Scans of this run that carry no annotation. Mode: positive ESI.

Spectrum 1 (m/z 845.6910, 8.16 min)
184.073 : 0.30
185.076 : 0.10
186.078 : 0.06
264.267 : 0.07
618.624 : 0.04
630.622 : 0.23
648.630 : 0.44
660.603 : 0.21
666.640 : 0.42
787.663 : 0.07
810.683 : 0.82
828.694 : 1.00

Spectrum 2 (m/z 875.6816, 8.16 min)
184.073 : 0.08
689.647 : 0.07
690.650 : 0.73
816.657 : 0.08
817.655 : 1.00
875.675 : 0.69

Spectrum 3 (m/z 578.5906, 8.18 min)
266.283 : 0.18
284.292 : 0.04
312.313 : 0.01
312.330 : 0.04
560.582 : 0.20
578.584 : 1.00

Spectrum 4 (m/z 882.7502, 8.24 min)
59.061 : 0.01
262.257 : 0.01
339.289 : 0.01
421.363 : 0.01
626.627 : 0.01
644.639 : 0.05
662.632 : 0.01
685.612 : 0.02
697.621 : 0.01
703.617 : 0.01
794.711 : 0.01
806.681 : 0.10
823.566 : 0.01
824.639 : 0.01
824.706 : 0.05
847.689 : 0.01
864.729 : 0.01
868.685 : 0.01
879.904 : 0.01
882.751 : 1.00

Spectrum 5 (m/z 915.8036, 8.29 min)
88.113 : 0.03
184.073 : 0.01
264.273 : 0.01
630.620 : 0.02
632.639 : 0.03
633.647 : 0.01
648.631 : 0.05
651.635 : 0.01
732.583 : 0.01
732.616 : 0.01
794.692 : 0.03
795.686 : 0.04
810.683 : 0.15
812.685 : 0.02
813.694 : 0.02
828.688 : 0.03
828.718 : 0.02
856.587 : 0.02
856.617 : 0.01
857.668 : 0.01
857.691 : 0.01
915.792 : 1.00

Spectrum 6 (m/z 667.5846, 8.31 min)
264.268 : 0.12
265.271 : 0.11
619.617 : 0.07
631.620 : 0.23
649.632 : 1.00
667.579 : 0.28

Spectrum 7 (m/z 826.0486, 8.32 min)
262.252 : 0.09
263.255 : 0.06
627.627 : 0.11
642.610 : 0.09
644.637 : 0.06
645.636 : 0.33
663.656 : 0.05
664.651 : 0.06
766.606 : 0.19
807.689 : 1.00

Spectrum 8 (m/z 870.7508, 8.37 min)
59.063 : 0.04
184.072 : 0.04
264.267 : 0.04
614.623 : 0.04
632.633 : 0.18
650.643 : 0.03
794.687 : 0.40
812.696 : 0.13
867.968 : 0.02
870.744 : 1.00

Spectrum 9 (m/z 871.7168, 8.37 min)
59.062 : 0.10
264.268 : 0.07
615.624 : 0.09
632.631 : 0.10
633.637 : 0.38
651.647 : 0.05
794.682 : 0.12
795.690 : 1.00
813.699 : 0.32
836.697 : 0.05
868.970 : 0.04

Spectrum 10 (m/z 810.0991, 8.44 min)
184.075 : 0.14
262.252 : 0.05
264.268 : 0.24
390.293 : 0.09
392.294 : 0.40
393.287 : 0.06
417.339 : 0.08
419.353 : 0.62
421.365 : 0.26
423.396 : 0.07
520.459 : 0.08
542.333 : 0.06
576.524 : 0.05
626.578 : 0.16
630.618 : 0.36
648.632 : 0.16
669.613 : 0.36
669.646 : 0.08
750.576 : 0.20
782.571 : 0.06
791.653 : 0.21
792.669 : 1.00

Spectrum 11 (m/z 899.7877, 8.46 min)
184.072 : 0.11
632.637 : 0.08
714.643 : 0.12
794.687 : 0.18
812.698 : 0.12
839.686 : 0.14
841.715 : 1.00
899.788 : 0.84

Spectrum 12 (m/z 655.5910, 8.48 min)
355.283 : 0.05
356.286 : 0.07
381.299 : 0.46
382.301 : 0.63
383.315 : 0.32
384.318 : 0.45
409.331 : 0.04
410.335 : 0.07
549.485 : 0.13
550.488 : 1.00
578.519 : 0.04
637.652 : 0.05

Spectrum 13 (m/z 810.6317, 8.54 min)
184.071 : 0.09
264.268 : 0.25
392.293 : 0.11
419.350 : 0.31
605.551 : 0.05
612.610 : 0.10
627.529 : 0.05
630.618 : 0.53
648.628 : 0.13
669.618 : 0.14
751.524 : 0.08
792.666 : 1.00

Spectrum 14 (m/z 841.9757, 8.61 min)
184.073 : 1.00
660.665 : 0.05
661.664 : 0.33
678.678 : 0.08
679.680 : 0.56
782.607 : 0.07
816.711 : 0.04
823.710 : 0.07
837.669 : 0.05
838.671 : 0.05
839.692 : 0.08

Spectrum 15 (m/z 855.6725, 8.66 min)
184.072 : 0.14
683.599 : 0.05
714.646 : 0.31
807.587 : 0.08
844.680 : 0.86
855.671 : 1.00

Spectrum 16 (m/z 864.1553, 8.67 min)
478.321 : 0.01
504.336 : 0.03
504.361 : 0.01
505.348 : 0.01
562.422 : 0.04
563.425 : 0.02
590.464 : 0.01
591.471 : 0.01
661.616 : 0.02
680.661 : 0.01
693.982 : 0.01
723.031 : 0.01
724.361 : 0.01
805.606 : 0.01
824.576 : 0.01
828.726 : 0.01
844.655 : 0.01
844.683 : 0.01
845.683 : 0.01
846.749 : 0.01
861.390 : 0.02
864.150 : 1.00

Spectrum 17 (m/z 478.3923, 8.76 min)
88.112 : 1.00
371.110 : 0.04
427.794 : 0.04
427.830 : 0.04
478.395 : 0.61

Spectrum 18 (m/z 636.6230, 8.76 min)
264.267 : 0.29
282.279 : 0.05
600.608 : 0.06
618.618 : 1.00

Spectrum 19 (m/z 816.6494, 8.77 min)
184.073 : 0.36
185.075 : 0.05
675.628 : 1.00

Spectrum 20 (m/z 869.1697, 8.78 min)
146.980 : 0.04
184.073 : 0.60
663.633 : 0.05
683.592 : 0.08
684.603 : 0.08
685.601 : 0.28
686.613 : 0.04
709.614 : 0.05
808.588 : 0.06
809.596 : 0.45
833.599 : 0.08
834.593 : 0.08
844.682 : 1.00
845.680 : 0.67
850.729 : 0.07
866.658 : 0.84
867.667 : 0.79
869.178 : 0.74

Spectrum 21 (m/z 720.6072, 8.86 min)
184.072 : 0.03
282.279 : 0.05
283.280 : 0.05
284.285 : 0.03
310.308 : 0.07
313.268 : 0.02
339.287 : 0.05
340.290 : 0.07
341.305 : 0.02
407.322 : 0.03
421.328 : 0.11
423.347 : 0.11
547.466 : 0.02
579.544 : 0.02
601.516 : 0.15
605.550 : 0.43
615.544 : 0.04
685.602 : 0.03
703.535 : 0.02
703.575 : 0.03
703.600 : 0.03
720.610 : 1.00

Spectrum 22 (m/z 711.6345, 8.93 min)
264.245 : 0.08
409.333 : 0.36
410.333 : 0.63
411.336 : 1.00
412.342 : 0.79
413.355 : 0.30
414.360 : 0.19
435.337 : 0.08
436.344 : 0.32
437.355 : 0.51
438.361 : 0.40
439.359 : 0.06
439.386 : 0.06
440.380 : 0.06
576.506 : 0.18
577.508 : 0.47
578.514 : 0.84
604.539 : 0.15
605.536 : 0.28
605.558 : 0.06
606.545 : 0.92
694.587 : 0.20

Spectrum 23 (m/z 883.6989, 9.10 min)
184.073 : 0.09
711.626 : 0.06
835.614 : 0.13
872.713 : 1.00
873.712 : 0.05
883.699 : 0.23

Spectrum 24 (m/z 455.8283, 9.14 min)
321.211 : 1.00
407.317 : 0.19
455.831 : 0.50

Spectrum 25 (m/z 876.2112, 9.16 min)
184.072 : 1.00
185.075 : 0.33
186.077 : 0.22
690.648 : 0.20
691.650 : 0.09
872.711 : 0.14
873.715 : 0.13
876.214 : 0.09

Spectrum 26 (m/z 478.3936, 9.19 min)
88.113 : 0.93
305.235 : 0.06
371.098 : 0.08
448.332 : 0.09
461.300 : 0.05
478.392 : 1.00

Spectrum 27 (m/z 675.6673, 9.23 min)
360.352 : 0.23
640.628 : 1.00
675.666 : 0.10

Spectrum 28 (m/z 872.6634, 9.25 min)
124.999 : 0.08
184.072 : 1.00
184.960 : 0.06
608.466 : 0.11
689.641 : 0.04
869.929 : 0.38

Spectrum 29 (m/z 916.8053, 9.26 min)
599.500 : 0.29
601.515 : 0.29
603.533 : 0.06
858.693 : 0.30
881.759 : 1.00
899.768 : 0.11
916.793 : 0.70

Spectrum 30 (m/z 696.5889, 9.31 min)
339.290 : 0.44
397.368 : 0.50
661.615 : 1.00
679.623 : 0.08

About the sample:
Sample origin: Mus musculus
Sample: material: sciatic nerve; treatment: high-fat diet plus streptozotocin, diet reversed to control; strain: C57BL/6; time: 24 weeks of age
Dataset: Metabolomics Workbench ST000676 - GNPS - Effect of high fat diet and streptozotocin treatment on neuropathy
